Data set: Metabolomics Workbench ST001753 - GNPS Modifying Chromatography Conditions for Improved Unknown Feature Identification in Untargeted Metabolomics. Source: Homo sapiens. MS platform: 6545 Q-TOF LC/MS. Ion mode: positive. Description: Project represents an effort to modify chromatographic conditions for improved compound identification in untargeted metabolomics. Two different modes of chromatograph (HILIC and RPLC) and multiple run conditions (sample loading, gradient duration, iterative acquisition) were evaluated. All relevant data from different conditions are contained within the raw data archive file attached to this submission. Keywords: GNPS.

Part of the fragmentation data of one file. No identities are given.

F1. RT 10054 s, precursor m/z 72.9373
# m/z, I(rel)
72.937, 100.0
55.934, 59.9
45.033, 38.2
43.018, 25.8
57.057, 19.4
58.064, 15.5
45.055, 9.9
42.033, 5.9

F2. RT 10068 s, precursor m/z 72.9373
# m/z, I(rel)
72.936, 100.0
55.935, 54.2
44.051, 49.1
45.032, 37.8
42.042, 22.6
57.056, 22.4
43.037, 14.9
45.045, 11.0
58.065, 10.8
41.039, 10.3
70.067, 9.0
45.022, 7.0
58.041, 6.2
43.994, 2.4
44.072, 2.4

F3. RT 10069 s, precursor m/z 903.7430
# m/z, I(rel)
46.066, 100.0
903.738, 68.3

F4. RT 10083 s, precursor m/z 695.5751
# m/z, I(rel)
695.573, 100.0
46.065, 12.9
327.231, 5.4
337.079, 3.4
327.129, 3.4
345.236, 2.0
384.913, 1.5
692.522, 1.4
688.003, 1.1
506.049, 0.8
491.873, 0.8
226.950, 0.8
149.129, 0.6
649.159, 0.6
413.198, 0.6

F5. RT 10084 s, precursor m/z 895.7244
# m/z, I(rel)
895.716, 100.0
895.586, 1.1
896.116, 1.1
896.156, 1.0
895.501, 0.5

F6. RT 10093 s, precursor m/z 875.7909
# m/z, I(rel)
875.788, 100.0
602.522, 92.8
576.505, 80.5
578.521, 72.2
577.516, 43.6
575.502, 42.1
601.518, 35.6
858.762, 11.5
603.527, 7.9
263.236, 7.4
579.523, 5.4

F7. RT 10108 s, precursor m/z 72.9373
# m/z, I(rel)
55.934, 100.0
72.937, 88.6
44.050, 71.9
45.034, 54.5
41.039, 40.0
45.015, 15.2
42.034, 14.3
44.999, 10.4
43.017, 9.1
70.063, 8.5

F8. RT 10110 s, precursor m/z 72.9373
# m/z, I(rel)
45.034, 100.0
55.935, 94.4
42.034, 62.5
72.937, 61.6
43.018, 53.1
44.050, 51.3
41.039, 20.8
44.013, 16.9
44.997, 11.8
57.055, 4.4

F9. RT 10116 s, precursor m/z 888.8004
# m/z, I(rel)
888.798, 100.0
480.884, 15.5
870.845, 6.9
684.783, 6.8
753.818, 5.6
239.084, 5.4
796.677, 3.4
727.328, 3.0
548.870, 2.8
70.018, 2.5
727.387, 1.9
752.864, 1.8
577.516, 1.4
576.516, 1.0
822.676, 0.9
534.788, 0.9
853.723, 0.8

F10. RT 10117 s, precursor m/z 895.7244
# m/z, I(rel)
895.712, 100.0
228.830, 1.2
814.489, 1.0
80.946, 1.0
158.965, 0.9
226.949, 0.9
784.815, 0.7
345.416, 0.6
692.862, 0.6
640.489, 0.6

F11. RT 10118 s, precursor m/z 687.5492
# m/z, I(rel)
226.953, 100.0
227.102, 49.1
414.967, 41.4
610.373, 38.2
414.861, 35.2
513.947, 35.2
463.884, 22.1
269.209, 20.0
222.083, 14.6
586.494, 12.5
552.055, 7.7

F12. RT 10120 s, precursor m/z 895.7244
# m/z, I(rel)
895.715, 100.0
624.834, 1.2
608.881, 0.9
885.217, 0.8
692.751, 0.8
790.765, 0.8
778.986, 0.7
849.929, 0.7
569.306, 0.5
